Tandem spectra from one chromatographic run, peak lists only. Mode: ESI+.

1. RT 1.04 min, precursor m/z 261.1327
    [261.1332:100]
    [237.0660:33]
    [219.0537:19]
    [248.9129:7]
    [164.9269:6]
    [154.0544:6]
    [201.9846:6]
    [222.9409:5]
    [238.0650:5]
    [174.0063:5]
    [193.9443:5]
    [231.9287:4]
    [233.0244:4]
    [243.0433:4]
    [220.0576:3]
    [259.1696:3]
    [113.0401:3]
    [191.0020:3]
    [258.9824:3]
    [237.1232:3]
    [238.9496:2]
    [225.1794:1]
    [182.9742:1]
    [134.8477:1]
    [210.8283:1]
    [172.9099:1]

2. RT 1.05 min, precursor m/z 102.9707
    [84.9599:100]
    [90.5286:22]
    [81.5199:15]

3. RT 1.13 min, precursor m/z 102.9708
    [84.9590:100]
    [88.0254:57]
    [97.0255:28]
    [84.0428:24]
    [85.9607:20]
    [102.9741:19]

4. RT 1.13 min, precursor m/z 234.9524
    [234.9529:100]
    [198.9310:43]
    [191.0585:21]
    [219.0507:17]
    [216.9397:13]
    [219.0821:9]
    [183.9363:9]
    [207.0274:9]
    [209.0720:8]
    [207.0518:7]
    [173.0500:7]
    [189.0469:6]
    [205.0468:6]
    [116.9624:6]
    [166.9976:5]
    [205.0116:5]
    [225.0658:4]
    [217.0304:3]
    [114.9026:1]

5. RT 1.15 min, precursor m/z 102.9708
    [84.9593:100]
    [102.9704:37]
    [88.0227:30]
    [97.0360:20]
    [83.0363:17]
    [79.0202:14]

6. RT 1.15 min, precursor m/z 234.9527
    [234.9533:100]
    [216.9494:16]
    [198.9298:13]
    [180.9176:9]
    [187.0290:9]
    [128.9835:8]
    [151.0313:7]
    [219.0502:6]
    [166.0874:6]
    [206.0354:6]
    [209.0730:6]
    [191.0365:6]
    [189.0389:5]
    [191.0571:5]
    [199.9260:4]
    [207.0602:3]
    [173.0654:3]
    [88.9562:1]

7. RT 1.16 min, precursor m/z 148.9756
    [84.9600:100]
    [114.0409:72]
    [127.0099:62]
    [117.0954:59]
    [126.0528:54]
    [130.0025:30]

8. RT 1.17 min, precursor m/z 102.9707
    [84.9597:100]
    [102.9694:15]
    [97.0308:13]
    [79.0175:12]
    [88.0234:11]
    [85.0038:5]
    [85.9847:4]

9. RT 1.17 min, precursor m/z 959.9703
    [959.9684:100]
    [922.6041:9]
    [658.6444:9]
    [876.6339:8]
    [825.9718:7]
    [958.0477:6]
    [950.4973:5]
    [810.6950:5]
    [957.9846:4]
    [258.9676:4]
    [658.9784:3]
    [768.6875:2]
    [172.9424:2]
    [205.0665:2]
    [291.3179:2]
    [302.9726:2]
    [454.9724:2]
    [571.2795:2]
    [912.7643:2]
    [939.5335:2]
    [465.9353:1]

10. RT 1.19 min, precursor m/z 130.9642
    [90.9480:100]
    [86.9957:13]

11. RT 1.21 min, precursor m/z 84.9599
    [84.9605:100]
    [85.0284:18]
    [84.9849:17]

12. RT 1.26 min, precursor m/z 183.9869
    [159.9691:100]
    [173.9680:33]
    [133.9819:29]
    [172.9668:27]
    [113.9658:24]
    [177.9763:23]
    [148.9765:21]
    [97.9580:16]
    [127.9424:16]
    [120.0450:15]
    [163.9637:14]
    [160.9800:14]
    [166.0052:13]
    [134.9734:13]
    [141.9570:13]
    [117.9566:12]
    [181.9672:11]
    [124.9726:10]
    [143.9944:10]
    [154.0737:9]
    [130.9500:9]
    [140.9949:8]
    [166.9926:8]
    [115.9665:7]
    [167.1400:7]
    [161.9719:7]
    [120.9772:3]
    [99.0418:2]

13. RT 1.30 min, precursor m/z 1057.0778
    [943.9885:100]
    [944.9979:26]
    [136.0720:20]
    [946.0264:6]
    [967.6888:5]
    [392.2826:5]
    [1001.8104:5]
    [636.7227:5]
    [757.6484:4]
    [921.9722:4]
    [923.0183:3]
    [599.5648:3]
    [798.0944:3]
    [902.0032:3]
    [1039.7451:3]
    [1006.9619:2]
    [945.9427:2]

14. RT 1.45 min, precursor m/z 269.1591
    [252.9578:100]
    [157.0843:60]
    [234.9516:59]
    [269.1560:58]
    [101.0611:41]
    [261.0685:26]
    [185.9112:23]
    [196.9063:21]
    [253.1619:20]
    [203.9142:20]
    [230.9280:18]
    [267.1518:14]
    [163.0960:14]
    [208.1218:13]
    [260.9146:13]
    [158.9277:12]
    [207.1102:12]
    [235.9498:12]
    [250.9406:11]
    [194.9444:11]
    [216.9404:10]
    [111.1150:9]
    [232.9493:9]
    [252.0196:9]
    [221.9528:8]
    [214.9169:8]
    [235.2913:8]
    [265.9059:7]

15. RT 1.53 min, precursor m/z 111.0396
    [88.0211:100]
    [87.0050:47]
    [79.0167:39]
    [97.0255:10]

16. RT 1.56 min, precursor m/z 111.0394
    [88.0221:100]
    [106.0332:77]
    [99.0090:70]
    [91.0263:57]
    [79.0156:47]
    [100.0286:47]
    [97.0271:22]
    [100.0006:14]

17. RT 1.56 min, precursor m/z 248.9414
    [212.9228:100]
    [232.9328:90]
    [222.9185:82]
    [203.9118:69]
    [213.0034:63]
    [138.9310:63]
    [191.9461:58]
    [165.9227:55]
    [226.9645:54]
    [237.1339:53]
    [214.9173:50]
    [240.9530:48]
    [176.9915:47]
    [221.9258:44]
    [158.9287:41]
    [176.9388:41]
    [168.8189:12]
    [235.0740:12]
    [222.9488:10]

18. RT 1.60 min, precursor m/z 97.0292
    [97.0063:100]
    [97.3991:3]

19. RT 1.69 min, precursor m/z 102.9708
    [84.9603:100]
    [85.0005:37]
    [79.0112:24]
    [102.9678:13]

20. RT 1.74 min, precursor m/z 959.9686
    [959.9625:100]
    [462.8454:10]
    [649.8712:9]
    [229.9309:8]
    [853.1447:7]
    [949.9805:7]
    [926.6094:7]
    [901.9577:6]
    [856.2702:6]
    [921.9974:6]
    [786.6570:6]
    [559.2540:5]
    [867.6453:5]
    [902.6281:5]
    [950.5255:5]
    [878.9755:5]
    [911.6107:3]
    [168.9567:3]
    [527.9193:3]
    [723.4663:2]
    [937.9738:2]
    [958.3779:2]
    [757.4703:1]
    [468.2545:1]

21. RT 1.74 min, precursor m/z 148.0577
    [139.0507:100]
    [126.0437:29]
    [99.9476:26]
    [130.0113:21]
    [88.9525:18]
    [117.0387:14]
    [87.0274:13]
    [131.0540:13]
    [124.9724:12]
    [129.9603:11]
    [107.0736:5]
    [137.0081:4]
    [129.0149:3]

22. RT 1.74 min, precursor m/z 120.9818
    [84.9597:100]
    [102.9694:61]
    [120.9815:41]

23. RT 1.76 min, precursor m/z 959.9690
    [959.9739:100]
    [803.6716:17]
    [957.9827:17]
    [814.9789:16]
    [915.6818:16]
    [940.9880:14]
    [950.4619:13]
    [819.0850:13]
    [740.6599:12]
    [489.5135:12]
    [848.6172:10]
    [902.0095:9]
    [704.2839:9]
    [677.1583:8]
    [891.6458:7]
    [760.7079:7]
    [912.6163:6]
    [882.6640:5]
    [383.7690:2]
    [495.2741:2]

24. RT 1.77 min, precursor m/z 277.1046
    [277.1048:100]
    [234.9538:30]
    [212.9228:16]
    [252.9625:16]
    [216.9435:13]
    [230.9291:12]
    [194.9081:11]
    [260.9262:11]
    [257.9665:11]
    [229.9190:9]
    [259.9839:8]
    [266.9468:8]
    [185.8981:8]
    [259.0087:7]
    [248.9390:7]
    [253.9534:6]
    [166.0903:6]
    [270.9300:5]
    [198.9297:5]
    [204.9412:5]
    [258.9244:5]
    [248.8353:3]
    [200.9285:3]
    [250.9569:3]
    [146.1028:2]

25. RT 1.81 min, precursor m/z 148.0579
    [139.0513:100]
    [148.0564:38]
    [139.1516:19]
    [126.0433:18]
    [139.1201:16]
    [145.0189:13]
    [117.9611:9]
    [110.9593:9]
    [88.9538:7]
    [133.9736:7]
    [112.1122:7]
    [130.0108:7]
    [120.9784:6]
    [144.9789:6]
    [129.9539:6]
    [84.9631:6]
    [137.0605:5]
    [119.0063:4]

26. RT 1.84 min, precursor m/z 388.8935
    [388.8983:100]
    [368.8826:66]
    [370.8748:55]
    [354.8874:54]
    [364.9086:49]
    [352.8727:42]
    [359.8707:41]
    [359.2397:41]
    [299.0821:41]
    [334.8738:40]
    [387.2446:40]
    [371.8763:38]
    [243.8331:38]
    [325.8495:37]
    [328.8566:36]
    [326.8434:36]
    [242.9046:34]
    [292.9235:31]
    [279.3326:30]
    [315.3787:30]
    [317.8536:29]
    [342.9012:29]
    [332.8932:28]
    [363.8685:27]
    [372.8920:26]
    [300.8702:25]
    [373.8661:25]
    [355.8831:25]

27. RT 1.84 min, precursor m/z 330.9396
    [312.9356:100]
    [276.9033:64]
    [330.9434:49]
    [258.8942:45]
    [313.1833:44]
    [314.1875:44]
    [294.9174:36]
    [295.9225:29]
    [299.9144:27]
    [202.9996:27]
    [203.9998:22]
    [296.9279:22]
    [269.9142:21]
    [321.3857:20]
    [328.8771:20]
    [222.8893:20]
    [314.9258:19]
    [194.0369:18]
    [329.2047:17]
    [312.3171:16]
    [261.1342:16]
    [295.0623:16]
    [132.1020:15]
    [275.2069:15]
    [278.9203:15]
    [300.0801:15]
    [328.9758:14]
    [305.8991:13]

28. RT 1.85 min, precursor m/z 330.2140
    [294.9181:100]
    [313.1931:67]
    [312.9330:66]
    [276.9086:35]
    [311.9472:29]
    [295.9221:26]
    [220.8912:22]
    [283.0956:22]
    [282.0963:21]
    [291.9213:21]
    [261.1372:21]
    [318.9019:21]
    [298.8912:20]
    [282.9141:20]
    [235.9708:20]
    [286.9102:17]
    [258.8937:16]
    [313.8794:16]
    [324.1256:16]
    [257.9247:15]
    [313.9302:15]
    [163.0911:15]
    [295.7964:14]
    [314.8795:12]
    [328.1853:10]
    [316.8363:9]
    [272.8835:8]
    [314.9708:7]

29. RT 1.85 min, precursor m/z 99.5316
    [88.0242:100]
    [89.0209:31]
    [88.0516:7]

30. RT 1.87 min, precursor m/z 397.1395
    [351.1329:100]
    [352.1360:20]
    [307.1070:15]
    [219.0562:8]
    [281.0934:6]
    [264.0781:6]
    [324.3580:4]
    [360.8499:4]
    [255.1219:4]
    [263.0764:4]
    [277.9125:4]
    [343.3228:4]
    [242.9087:3]
    [289.9038:3]
    [189.0485:3]
    [316.8414:3]
    [316.8669:3]
    [339.3889:3]
    [332.8958:3]
    [233.8929:3]
    [395.1816:3]
    [233.0749:3]
    [237.0608:3]
    [175.0250:3]
    [193.0361:3]
    [305.3334:3]
    [251.0785:2]
    [302.9078:2]

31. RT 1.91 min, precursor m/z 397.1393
    [351.1326:100]
    [307.1062:22]
    [352.1361:19]
    [263.0855:12]
    [219.0549:6]
    [237.0691:4]
    [308.1128:4]
    [233.0725:3]
    [386.2566:2]
    [292.9002:2]
    [207.0597:2]
    [233.7977:2]
    [351.1890:2]
    [368.8883:2]
    [299.9031:2]

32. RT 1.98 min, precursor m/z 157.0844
    [157.0814:100]
    [115.9689:16]
    [133.9805:14]
    [134.9798:12]
    [102.9764:10]
    [124.9735:9]
    [152.9942:6]
    [141.0935:6]
    [95.0852:5]
    [123.0887:5]
    [129.9803:4]
    [138.9869:2]
    [135.0064:2]
    [139.0092:1]

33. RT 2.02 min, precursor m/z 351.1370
    [351.1325:100]
    [307.0985:17]
    [243.9211:12]
    [217.0558:11]
    [181.0358:11]
    [349.1871:11]
    [322.8894:10]
    [340.4085:10]
    [308.8728:9]
    [348.8300:9]
    [197.0032:8]
    [333.3752:8]
    [334.8695:8]
    [100.9936:8]
    [294.9229:7]
    [258.9088:7]
    [254.1200:7]
    [269.9197:7]
    [198.8819:6]
    [314.8391:6]
    [325.8752:6]
    [330.8842:6]
    [272.8938:6]
    [349.1260:6]
    [307.8642:5]
    [295.1854:5]
    [191.0600:5]
    [304.8901:5]

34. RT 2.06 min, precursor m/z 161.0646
    [161.0649:100]
    [139.0518:13]
    [143.9985:3]
    [126.0429:3]
    [84.9589:2]
    [148.0600:2]
    [113.0390:1]
    [117.0395:1]
    [145.0153:1]
    [125.9862:1]
    [159.0338:1]
    [120.9801:1]
    [131.9787:1]
    [116.0317:1]
    [140.0542:1]
    [86.0254:1]
    [144.0982:1]
    [141.9576:1]

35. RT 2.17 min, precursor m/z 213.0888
    [213.0885:100]
    [160.0564:25]
    [182.0713:12]
    [145.0505:7]
    [142.9884:4]
    [169.0627:4]
    [191.0757:4]
    [193.9524:3]
    [193.0445:3]
    [154.0570:3]
    [172.9637:3]
    [161.9556:2]
    [138.0417:2]
    [148.9888:2]
    [169.1021:1]
    [152.9460:1]
    [139.0472:1]
    [184.0205:1]
    [148.1715:1]
    [191.1004:1]
    [84.9279:1]

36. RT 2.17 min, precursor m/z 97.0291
    [78.9985:100]
    [77.7314:14]

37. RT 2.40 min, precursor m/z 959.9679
    [959.9641:100]
    [957.9826:25]
    [777.6306:12]
    [668.7210:11]
    [872.6425:10]
    [439.8150:9]
    [860.8989:9]
    [507.4758:9]
    [731.6562:9]
    [525.7653:7]
    [951.5259:7]
    [762.8846:6]
    [610.7290:6]
    [680.6320:6]
    [866.8840:6]
    [589.2498:5]
    [580.2234:3]
    [950.8906:2]
    [431.8158:2]
    [902.0287:2]

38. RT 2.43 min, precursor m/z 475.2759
    [475.2775:100]
    [133.0838:24]
    [163.0960:22]
    [89.0589:21]
    [263.1473:19]
    [446.8587:14]
    [134.0877:14]
    [421.4989:13]
    [451.4769:13]
    [392.8058:12]
    [189.1146:12]
    [375.4483:12]
    [207.1126:12]
    [373.2372:11]
    [352.7762:11]
    [202.2397:11]
    [175.0893:10]
    [107.0865:10]
    [450.1259:10]
    [402.9731:10]
    [101.0595:10]
    [410.8280:9]
    [472.8258:9]
    [447.8624:9]
    [322.8807:9]
    [473.2714:9]
    [413.2415:9]
    [325.1847:8]

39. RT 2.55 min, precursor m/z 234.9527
    [234.9539:100]
    [216.9409:18]
    [219.0575:11]
    [125.0261:10]
    [205.0199:10]
    [163.1509:10]
    [167.0633:9]
    [187.0253:8]
    [198.9411:8]
    [204.9528:8]
    [132.0445:8]
    [207.0528:8]
    [173.9312:8]
    [218.0546:8]
    [87.0344:7]
    [123.0782:7]
    [229.9950:5]
    [203.1205:3]

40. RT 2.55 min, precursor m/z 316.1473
    [316.1472:100]
    [167.0621:20]
    [160.0583:17]
    [260.9095:14]
    [174.1075:12]
    [182.0761:10]
    [217.0538:9]
    [248.1084:9]
    [233.1181:9]
    [215.8884:8]
    [241.1044:8]
    [249.0546:8]
    [162.0486:8]
    [232.8556:7]
    [195.0583:7]
    [221.8664:7]
    [261.9121:7]
    [226.0979:7]
    [297.2072:6]
    [123.1199:6]
    [254.8984:6]
    [280.9051:5]
    [294.9172:5]
    [185.1720:5]
    [216.1228:5]
    [220.1052:5]
    [252.8748:5]
    [263.0775:5]

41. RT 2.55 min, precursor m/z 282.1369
    [282.1375:100]
    [205.9228:50]
    [247.9004:48]
    [260.9280:45]
    [205.0828:44]
    [227.8843:42]
    [251.9339:41]
    [150.0099:38]
    [265.0684:38]
    [274.2085:34]
    [149.0345:33]
    [226.9287:31]
    [203.9238:30]
    [240.8937:27]
    [263.9115:27]
    [271.9214:15]

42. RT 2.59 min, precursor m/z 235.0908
    [235.0907:100]
    [191.0665:14]
    [200.9310:13]
    [219.0498:11]
    [182.0597:10]
    [204.0648:8]
    [204.0295:8]
    [212.9689:8]
    [195.9091:7]
    [161.0514:7]
    [198.9287:7]
    [228.9590:7]
    [138.0396:7]
    [216.9499:6]
    [227.9675:6]
    [193.0147:6]
    [160.9925:5]
    [209.0738:5]
    [217.9340:5]
    [181.0374:4]
    [220.0827:3]
    [197.9418:2]

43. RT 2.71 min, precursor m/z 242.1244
    [217.0862:100]
    [176.9002:96]
    [210.0571:85]
    [187.9040:82]
    [239.9295:82]
    [195.9064:80]
    [224.9509:76]
    [207.9063:75]
    [230.9238:72]
    [223.0448:69]
    [197.1085:66]
    [213.9262:63]
    [186.9062:61]
    [221.9236:57]
    [218.0924:55]
    [219.1155:55]
    [224.1228:53]
    [191.0766:48]
    [232.9597:30]
    [226.1997:21]
    [193.9481:17]
    [167.0443:16]
    [188.8573:15]
    [188.8815:15]
    [132.9360:14]

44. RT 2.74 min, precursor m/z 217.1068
    [217.1053:100]
    [155.0698:17]
    [173.0853:11]
    [111.0444:8]
    [174.0834:5]
    [97.0225:5]
    [200.9502:4]
    [157.0466:4]
    [112.9893:3]
    [198.9523:3]
    [149.0117:3]
    [129.0563:3]
    [175.0642:3]
    [174.9831:3]
    [194.9447:2]
    [157.0836:2]
    [162.9295:2]

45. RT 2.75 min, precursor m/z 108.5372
    [98.5116:100]
    [89.9603:23]
    [97.5103:4]

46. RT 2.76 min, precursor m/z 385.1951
    [385.1932:100]
    [382.6872:28]
    [297.0614:14]
    [202.1067:13]
    [383.1956:11]
    [369.3861:11]
    [257.8226:11]
    [336.9561:11]
    [206.0802:11]
    [368.8840:10]
    [367.3715:9]
    [123.0828:9]
    [375.1862:9]
    [365.0864:9]
    [180.0802:8]
    [285.0936:8]
    [350.8327:8]
    [270.8802:8]
    [101.0675:7]
    [250.0655:7]
    [355.1286:7]
    [228.9958:7]
    [271.8431:7]
    [296.1220:7]
    [301.8618:6]
    [367.0326:6]
    [369.2037:6]
    [267.0681:6]

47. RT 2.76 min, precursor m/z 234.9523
    [234.9501:100]
    [216.9465:35]
    [198.9321:25]
    [199.9292:15]
    [208.9324:14]
    [211.9931:13]
    [213.9130:12]
    [187.9402:11]
    [200.9239:11]
    [216.0531:10]
    [196.9113:9]
    [207.0543:9]
    [219.0567:9]
    [189.1077:4]

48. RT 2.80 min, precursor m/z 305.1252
    [282.1185:100]
    [277.0975:29]
    [233.0701:21]
    [251.0830:16]
    [207.0611:9]
    [189.0409:8]
    [249.1125:7]
    [258.9239:6]
    [283.1260:6]
    [266.0804:6]
    [231.0595:6]
    [252.8575:5]
    [251.9090:5]
    [146.9136:5]
    [276.9449:5]
    [145.0238:5]
    [228.2358:5]
    [279.9304:5]
    [211.0639:5]
    [242.9206:4]
    [225.0592:4]
    [255.0710:4]
    [275.9183:4]
    [206.9052:4]
    [237.0628:4]
    [209.0566:4]
    [278.0860:4]
    [287.1499:4]

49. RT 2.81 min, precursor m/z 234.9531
    [234.9516:100]
    [198.9287:21]
    [200.9423:17]
    [219.0531:15]
    [216.9468:15]
    [138.9902:9]
    [219.0137:9]
    [102.9644:9]
    [167.1551:8]
    [222.0499:7]
    [229.0336:6]
    [173.0472:5]
    [207.1011:4]
    [189.0371:4]
    [207.0525:4]
    [181.9202:3]
    [217.1060:3]
    [205.9569:3]
    [212.7759:2]
    [191.9494:1]

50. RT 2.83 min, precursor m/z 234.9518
    [234.9522:100]
    [216.9455:51]
    [198.9282:16]
    [173.0444:16]
    [207.0519:15]
    [208.9234:14]
    [200.9261:9]
    [217.9431:8]

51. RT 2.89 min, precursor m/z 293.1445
    [293.1439:100]
    [271.1283:15]
    [249.1197:7]
    [251.0795:6]
    [189.0423:4]
    [177.1134:3]
    [277.0956:3]
    [240.1128:3]
    [278.1017:3]
    [218.1017:3]
    [89.0623:3]
    [143.0934:3]
    [233.0751:2]
    [134.9414:2]
    [181.0463:2]
    [196.0912:2]
    [233.2176:2]
    [276.9355:2]
    [290.8978:2]
    [102.1161:2]
    [161.0638:2]
    [182.0930:2]
    [205.0875:2]
    [228.1794:1]
    [170.0536:1]
    [189.0211:1]
    [131.0665:1]
    [193.0629:1]

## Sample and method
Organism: Homo sapiens
MS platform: maXis
Sample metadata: clinical group: healthy; material: facial skin swab; extract: ethanol-water 1:1; method: C18 reverse phase, ESI positive, maXis
Data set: Shiseido skin samples
Accession: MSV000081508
